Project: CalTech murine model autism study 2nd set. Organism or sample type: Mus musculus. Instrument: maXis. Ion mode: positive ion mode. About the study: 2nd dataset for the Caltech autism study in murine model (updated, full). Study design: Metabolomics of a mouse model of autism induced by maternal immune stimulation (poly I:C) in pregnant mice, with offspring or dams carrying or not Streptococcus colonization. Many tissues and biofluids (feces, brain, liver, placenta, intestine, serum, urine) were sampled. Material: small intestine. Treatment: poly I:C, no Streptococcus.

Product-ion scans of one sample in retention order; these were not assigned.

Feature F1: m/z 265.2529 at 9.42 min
{"ms2": [[112.0282, 11.0], [119.0886, 11.7], [121.0992, 26.5], [125.0983, 14.4], [137.1240, 11.7], [149.1313, 12.5], [151.1492, 12.5], [181.0153, 10.6], [206.0950, 10.6], [265.2496, 100.0]]}

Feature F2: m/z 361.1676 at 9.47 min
{"ms2": [[140.9856, 41.7], [166.9943, 29.4], [179.0126, 34.0], [189.0016, 48.5], [200.9998, 28.9], [229.0371, 30.2], [337.2095, 63.8], [338.2102, 28.9], [359.1702, 57.0], [361.1669, 100.0]]}

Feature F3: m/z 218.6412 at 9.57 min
{"ms2": [[83.0842, 9.6], [130.9977, 12.8], [149.0118, 49.8], [155.1474, 9.8], [167.0235, 42.6], [198.0856, 8.3], [198.1254, 24.8], [207.1342, 100.0], [216.1364, 21.3], [217.1044, 18.7]]}

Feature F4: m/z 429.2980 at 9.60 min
{"ms2": [[133.1020, 5.1], [151.1436, 4.8], [167.0184, 4.7], [169.0227, 5.3], [357.2249, 5.6], [369.2111, 10.0], [387.1833, 7.1], [427.2253, 5.8], [427.3030, 64.5], [429.2971, 100.0]]}

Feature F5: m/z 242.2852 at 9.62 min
{"ms2": [[85.1045, 4.4], [162.9015, 13.6], [171.0149, 6.3], [199.9285, 8.4], [206.8282, 5.5], [208.1709, 3.4], [224.1078, 6.3], [242.2861, 100.0]]}

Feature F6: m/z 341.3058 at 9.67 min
{"ms2": [[76.0373, 13.9], [109.1024, 16.0], [123.1208, 8.3], [184.0709, 38.2], [245.0746, 13.4], [264.2717, 14.2], [267.2688, 20.1], [308.1281, 13.6], [337.1400, 11.0], [341.3063, 100.0]]}

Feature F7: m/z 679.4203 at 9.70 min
{"ms2": [[184.0735, 24.5], [219.1708, 2.6], [267.1297, 2.5], [337.2042, 2.3], [368.7662, 1.7], [437.1708, 1.6], [547.3273, 1.8], [598.9026, 1.7], [677.4094, 4.6], [679.4196, 100.0]]}

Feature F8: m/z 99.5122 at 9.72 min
{"ms2": [[88.0029, 81.3], [90.1277, 100.0], [96.0092, 87.5]]}

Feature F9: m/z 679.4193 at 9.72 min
{"ms2": [[124.9997, 1.8], [163.1154, 2.0], [184.0749, 26.6], [205.0857, 1.4], [219.1750, 1.9], [268.1258, 2.4], [340.2110, 1.6], [429.2939, 2.0], [677.4157, 4.8], [679.4189, 100.0]]}

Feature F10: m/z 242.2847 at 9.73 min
{"ms2": [[83.0837, 3.5], [133.0999, 4.2], [138.0370, 4.4], [199.2268, 2.3], [210.8886, 2.9], [223.1685, 3.8], [236.0286, 3.6], [242.2863, 100.0]]}

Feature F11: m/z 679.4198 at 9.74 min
{"ms2": [[174.9156, 2.7], [184.0743, 17.6], [186.0771, 2.6], [412.7616, 3.1], [536.1260, 2.7], [536.9285, 3.0], [551.7601, 3.2], [615.9685, 3.4], [677.4164, 9.8], [679.4198, 100.0]]}

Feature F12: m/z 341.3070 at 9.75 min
{"ms2": [[184.0491, 10.1], [184.0697, 8.0], [193.1888, 7.7], [222.2277, 7.4], [224.1756, 8.0], [264.2721, 12.5], [301.0979, 6.9], [339.1558, 11.7], [339.2829, 8.5], [341.3051, 100.0]]}

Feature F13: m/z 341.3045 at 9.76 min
{"ms2": [[83.0852, 7.4], [85.0987, 13.8], [97.1027, 5.3], [109.1019, 5.1], [164.0799, 5.5], [184.0722, 15.9], [205.0213, 5.1], [239.2269, 5.6], [264.2863, 6.2], [341.3059, 100.0]]}

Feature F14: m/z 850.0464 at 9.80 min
{"ms2": [[184.0719, 22.1], [385.2716, 35.4], [431.9515, 6.8], [509.4652, 8.4], [563.9483, 8.0], [655.9762, 14.5], [675.9973, 13.3], [807.9963, 100.0], [808.9973, 16.8], [850.0448, 51.2]]}

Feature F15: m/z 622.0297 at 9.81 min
{"ms2": [[184.0735, 3.2], [285.9557, 3.5], [339.3090, 3.1], [413.9757, 4.0], [476.0098, 5.7], [539.9999, 11.1], [619.3749, 5.7], [619.5555, 3.9], [620.3656, 3.3], [622.0269, 100.0]]}

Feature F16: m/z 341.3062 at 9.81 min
{"ms2": [[83.0893, 11.3], [163.0749, 11.6], [184.0712, 16.4], [206.1015, 11.6], [259.0960, 9.9], [264.2733, 16.7], [273.1970, 14.0], [282.1624, 12.3], [339.3059, 13.0], [341.3077, 100.0]]}

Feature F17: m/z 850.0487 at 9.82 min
{"ms2": [[133.0831, 4.3], [184.0738, 11.4], [259.1850, 4.9], [293.2324, 8.2], [385.2746, 9.6], [563.9755, 4.5], [675.9778, 10.0], [808.0030, 100.0], [809.0071, 10.3], [850.0583, 39.1]]}

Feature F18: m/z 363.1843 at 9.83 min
{"ms2": [[166.9989, 14.8], [174.9950, 24.0], [189.0052, 43.9], [211.0283, 31.0], [213.0456, 26.6], [231.0349, 23.2], [267.0756, 22.1], [267.0909, 24.7], [361.1761, 33.6], [363.1875, 100.0]]}

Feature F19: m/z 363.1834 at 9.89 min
{"ms2": [[142.9976, 17.4], [154.9988, 18.8], [171.0035, 22.5], [174.9917, 18.8], [182.9969, 16.5], [213.0446, 25.2], [265.0565, 21.1], [267.0855, 29.3], [361.1736, 22.9], [363.1824, 100.0]]}

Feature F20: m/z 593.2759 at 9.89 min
{"ms2": [[104.0797, 11.1], [123.1152, 9.6], [175.1324, 14.0], [409.3695, 9.9], [447.2211, 15.5], [463.2405, 10.5], [505.2193, 14.0], [544.8225, 9.9], [575.5767, 10.2], [593.2708, 100.0]]}

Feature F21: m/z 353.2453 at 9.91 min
{"ms2": [[74.9387, 9.1], [109.1015, 13.5], [184.0735, 100.0], [196.1408, 9.1], [264.2692, 76.0], [265.2773, 14.9], [331.3062, 14.9], [332.8739, 10.2], [343.2847, 18.8], [351.2274, 9.9]]}

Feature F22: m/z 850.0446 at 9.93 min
{"ms2": [[171.1164, 11.2], [184.0727, 10.6], [293.2278, 9.6], [385.2776, 28.5], [431.9520, 9.6], [543.9557, 13.3], [675.9761, 21.2], [808.0030, 100.0], [809.0082, 11.6], [850.0541, 54.9]]}

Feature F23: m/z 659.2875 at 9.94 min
{"ms2": [[210.9149, 11.7], [216.9825, 12.1], [274.0958, 29.0], [292.1048, 19.0], [354.3256, 14.5], [371.2668, 14.1], [400.7692, 12.4], [451.4863, 13.5], [495.2622, 14.1], [659.2828, 100.0]]}

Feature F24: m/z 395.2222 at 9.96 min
{"ms2": [[174.9884, 30.2], [177.0049, 32.7], [184.9991, 31.9], [185.0133, 36.3], [331.1744, 33.1], [349.1874, 42.7], [351.1843, 31.9], [353.2858, 37.9], [367.1949, 100.0], [372.2036, 75.0]]}

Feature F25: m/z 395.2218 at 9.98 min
{"ms2": [[174.9917, 26.2], [177.0064, 28.8], [189.0059, 20.5], [331.1769, 34.4], [349.1866, 37.9], [353.2833, 18.9], [367.1994, 100.0], [372.2041, 41.9], [393.3024, 43.3], [395.2245, 38.1]]}

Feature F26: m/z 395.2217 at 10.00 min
{"ms2": [[174.9892, 33.4], [177.0024, 19.0], [189.0071, 19.8], [331.1795, 24.7], [349.1876, 67.8], [367.2000, 93.3], [369.1931, 18.2], [372.2033, 84.2], [374.2055, 33.2], [393.2989, 100.0]]}

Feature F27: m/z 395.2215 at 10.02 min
{"ms2": [[174.9888, 16.2], [177.0062, 11.5], [185.0107, 10.2], [189.0067, 25.3], [331.1777, 18.3], [349.1890, 32.4], [367.1979, 60.9], [372.2046, 44.2], [374.2060, 15.5], [393.2990, 100.0]]}

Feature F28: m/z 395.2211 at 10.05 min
{"ms2": [[174.9913, 10.8], [177.0065, 6.7], [189.0064, 7.3], [331.1792, 13.5], [349.1908, 18.7], [367.1975, 25.7], [368.2043, 6.8], [369.2014, 9.0], [372.2027, 24.9], [393.2995, 100.0]]}

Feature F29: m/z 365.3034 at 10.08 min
{"ms2": [[184.0751, 8.4], [241.0643, 3.9], [326.2630, 4.8], [354.6863, 3.8], [357.8044, 5.2], [363.1584, 3.7], [363.1904, 11.0], [363.2542, 4.0], [363.2896, 15.8], [365.3035, 100.0]]}

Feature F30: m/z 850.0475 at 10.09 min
{"ms2": [[184.0716, 4.8], [215.9636, 5.7], [245.9351, 5.5], [319.9289, 4.7], [331.2156, 8.8], [385.2736, 5.6], [675.9757, 7.3], [808.0023, 100.0], [809.0023, 15.3], [850.0432, 18.0]]}

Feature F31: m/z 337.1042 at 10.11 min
{"ms2": [[83.0875, 14.5], [137.1359, 12.0], [141.9752, 11.2], [155.9732, 10.8], [291.0439, 11.6], [303.2222, 16.1], [313.2131, 12.5], [314.2418, 13.7], [333.1354, 11.2], [337.1068, 100.0]]}

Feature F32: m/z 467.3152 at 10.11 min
{"ms2": [[104.1090, 13.3], [127.0186, 16.5], [155.0139, 24.6], [183.0438, 66.7], [201.0582, 26.3], [341.2743, 15.6], [341.3091, 100.0], [342.3061, 14.7], [444.8191, 12.1], [449.3006, 41.6]]}

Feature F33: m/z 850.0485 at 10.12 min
{"ms2": [[175.9869, 10.1], [183.9544, 10.5], [184.0745, 21.1], [385.2738, 13.1], [563.9623, 10.6], [675.9855, 16.0], [807.9139, 11.7], [808.0024, 100.0], [809.0033, 12.0], [850.0530, 62.4]]}

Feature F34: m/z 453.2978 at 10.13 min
{"ms2": [[112.9998, 31.2], [131.0148, 8.7], [163.9875, 10.5], [169.0268, 100.0], [187.0384, 8.2], [278.7679, 8.9], [341.3075, 99.5], [342.3077, 13.1], [435.2859, 29.7], [436.2944, 11.9]]}

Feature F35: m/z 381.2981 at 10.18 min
{"ms2": [[174.9906, 4.5], [189.0067, 7.0], [339.1820, 10.1], [340.1859, 3.9], [341.1841, 3.5], [357.1951, 20.5], [358.2011, 6.4], [359.1907, 4.6], [379.2867, 5.6], [381.2989, 100.0]]}

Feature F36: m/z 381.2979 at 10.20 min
{"ms2": [[143.0002, 3.3], [174.9902, 7.9], [185.0110, 5.1], [189.0067, 8.4], [339.1835, 10.8], [357.1958, 18.7], [358.1972, 4.3], [359.1889, 9.3], [379.2810, 4.8], [381.2976, 100.0]]}

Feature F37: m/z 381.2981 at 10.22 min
{"ms2": [[174.9911, 16.5], [189.0057, 21.5], [203.0219, 11.7], [338.3461, 9.4], [339.1835, 21.5], [357.1929, 36.7], [358.1936, 12.0], [359.1918, 16.3], [379.2842, 11.3], [381.2960, 100.0]]}

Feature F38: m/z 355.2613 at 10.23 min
{"ms2": [[86.0436, 2.7], [95.0879, 5.2], [99.0626, 3.1], [102.0599, 2.6], [123.1169, 3.8], [254.8663, 3.1], [331.3031, 8.1], [339.2989, 4.3], [353.2829, 22.9], [355.2636, 100.0]]}

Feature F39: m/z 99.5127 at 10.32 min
{"ms2": [[87.0052, 20.4], [97.0083, 100.0]]}

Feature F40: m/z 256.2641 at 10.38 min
{"ms2": [[83.0809, 5.8], [112.1099, 6.4], [135.9725, 7.7], [139.0404, 5.4], [139.9842, 5.4], [200.1467, 5.0], [229.9307, 6.5], [233.9068, 10.5], [246.8717, 4.3], [256.2660, 100.0]]}

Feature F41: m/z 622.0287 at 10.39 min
{"ms2": [[184.0668, 3.8], [204.1627, 6.6], [288.9954, 4.1], [289.9443, 3.6], [331.6897, 3.6], [351.9604, 3.5], [373.9673, 4.1], [416.9715, 3.6], [540.0010, 11.2], [622.0327, 100.0]]}

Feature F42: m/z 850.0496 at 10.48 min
{"ms2": [[87.0396, 6.1], [159.1184, 6.4], [184.0742, 22.8], [245.9360, 7.1], [410.8020, 6.7], [451.9713, 7.7], [675.9873, 7.5], [807.9965, 100.0], [808.9944, 21.8], [850.0463, 34.0]]}

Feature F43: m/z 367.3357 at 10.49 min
{"ms2": [[133.1039, 12.6], [145.1022, 14.8], [159.1151, 33.9], [174.9932, 11.6], [241.1969, 11.0], [255.2131, 11.8], [262.2535, 12.2], [365.1344, 11.0], [365.2019, 42.7], [367.3336, 100.0]]}

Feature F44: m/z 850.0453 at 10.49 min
{"ms2": [[184.0727, 9.0], [385.2732, 7.9], [563.9641, 7.5], [675.9694, 5.3], [807.9281, 6.1], [807.9969, 100.0], [808.9991, 17.5], [846.5573, 5.0], [847.6226, 5.0], [850.0439, 30.0]]}

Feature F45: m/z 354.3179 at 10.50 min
{"ms2": [[95.0145, 18.0], [131.0868, 26.2], [184.0733, 100.0], [233.0104, 15.9], [264.2685, 41.2], [328.6885, 17.2], [331.3003, 35.6], [334.2872, 14.6], [343.2831, 21.5], [352.2860, 14.6]]}

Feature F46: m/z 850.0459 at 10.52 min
{"ms2": [[184.0732, 20.7], [232.9174, 5.5], [385.2760, 6.7], [543.9601, 5.5], [675.9843, 15.6], [807.8815, 6.3], [808.0009, 100.0], [808.9957, 18.1], [848.5397, 6.4], [850.0469, 43.0]]}

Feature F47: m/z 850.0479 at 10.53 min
{"ms2": [[184.0684, 26.1], [431.9443, 10.4], [523.9453, 6.4], [675.9912, 9.0], [808.0006, 100.0], [808.9486, 6.6], [809.0104, 31.6], [846.5758, 7.7], [848.4910, 7.4], [850.0523, 45.7]]}

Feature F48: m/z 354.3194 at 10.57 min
{"ms2": [[123.1196, 11.5], [184.0179, 9.8], [184.0430, 10.4], [184.0746, 100.0], [264.2711, 40.7], [265.2690, 10.9], [331.3052, 56.0], [343.2960, 18.3], [352.3246, 9.8], [354.3206, 45.9]]}

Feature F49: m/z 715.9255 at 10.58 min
{"ms2": [[126.0557, 19.9], [138.0554, 18.4], [144.0667, 32.7], [184.0739, 23.4], [186.0766, 46.1], [204.0871, 100.0], [264.2702, 65.2], [265.2733, 23.8], [407.1682, 24.2], [520.5104, 26.0]]}

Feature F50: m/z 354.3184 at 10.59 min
{"ms2": [[107.0606, 10.2], [125.0022, 21.4], [184.0740, 100.0], [185.0722, 11.7], [239.2383, 20.6], [264.2715, 24.1], [313.3059, 11.4], [331.2992, 15.7], [343.2870, 13.7], [354.3216, 20.4]]}

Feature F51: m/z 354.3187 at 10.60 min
{"ms2": [[153.1046, 8.5], [184.0753, 100.0], [234.1847, 12.4], [264.2701, 29.3], [265.2612, 9.4], [289.1308, 8.9], [331.3004, 30.0], [332.3126, 15.1], [343.2841, 13.5], [349.3131, 9.4]]}

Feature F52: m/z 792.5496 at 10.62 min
{"ms2": [[124.9990, 6.8], [184.0737, 100.0], [185.0794, 6.9], [186.0773, 8.1], [651.5368, 33.8], [652.5368, 19.5], [655.5715, 6.1], [788.6050, 8.4], [789.6074, 8.8], [792.5540, 25.4]]}

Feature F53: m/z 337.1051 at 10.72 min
{"ms2": [[85.0956, 14.7], [109.1026, 18.5], [111.1178, 13.6], [149.1354, 10.6], [181.0281, 9.8], [219.2158, 9.8], [295.2154, 11.3], [335.2276, 20.4], [335.2921, 21.9], [337.1071, 100.0]]}

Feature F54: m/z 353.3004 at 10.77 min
{"ms2": [[124.9962, 14.6], [131.0927, 20.3], [135.0834, 10.3], [184.0741, 100.0], [234.1889, 10.3], [265.2736, 15.9], [331.2960, 16.9], [332.3116, 23.9], [343.7892, 9.6], [349.8845, 9.6]]}

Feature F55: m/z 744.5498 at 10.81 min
{"ms2": [[124.9972, 7.4], [184.0751, 100.0], [185.0780, 3.4], [243.2132, 3.5], [601.5214, 31.9], [602.5225, 20.0], [603.5272, 9.0], [605.5422, 3.8], [742.5350, 11.9], [744.5470, 41.9]]}

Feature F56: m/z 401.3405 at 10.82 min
{"ms2": [[87.1013, 13.5], [87.9205, 22.3], [184.0759, 23.5], [264.8395, 13.5], [354.3130, 12.7], [380.2604, 14.6], [381.2596, 18.8], [389.2948, 13.8], [392.4353, 12.3], [401.3414, 100.0]]}

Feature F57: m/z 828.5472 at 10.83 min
{"ms2": [[87.0452, 7.7], [146.9812, 28.0], [184.0728, 100.0], [645.4931, 26.2], [646.4829, 20.4], [649.5082, 7.2], [769.4896, 25.2], [770.4888, 11.3], [826.5804, 6.1], [828.5506, 62.2]]}

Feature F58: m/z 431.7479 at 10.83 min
{"ms2": [[86.0924, 48.9], [166.0836, 78.9], [172.9930, 44.4], [184.0764, 100.0], [202.0017, 43.3], [357.1951, 48.9], [382.1730, 43.3], [387.1666, 73.3], [389.1918, 47.8], [429.2626, 46.7]]}

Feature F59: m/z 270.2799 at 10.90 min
{"ms2": [[85.0990, 4.2], [95.0812, 4.6], [97.0988, 5.4], [137.1360, 6.0], [173.1731, 4.2], [177.1503, 6.2], [233.2273, 7.5], [251.2511, 5.8], [252.1817, 6.2], [270.2774, 100.0]]}

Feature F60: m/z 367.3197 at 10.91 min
{"ms2": [[87.0456, 11.6], [123.0525, 11.2], [123.1196, 13.6], [145.1011, 11.6], [184.0741, 17.8], [333.9026, 12.0], [360.2606, 12.0], [365.1379, 16.1], [365.3026, 43.8], [367.3191, 100.0]]}
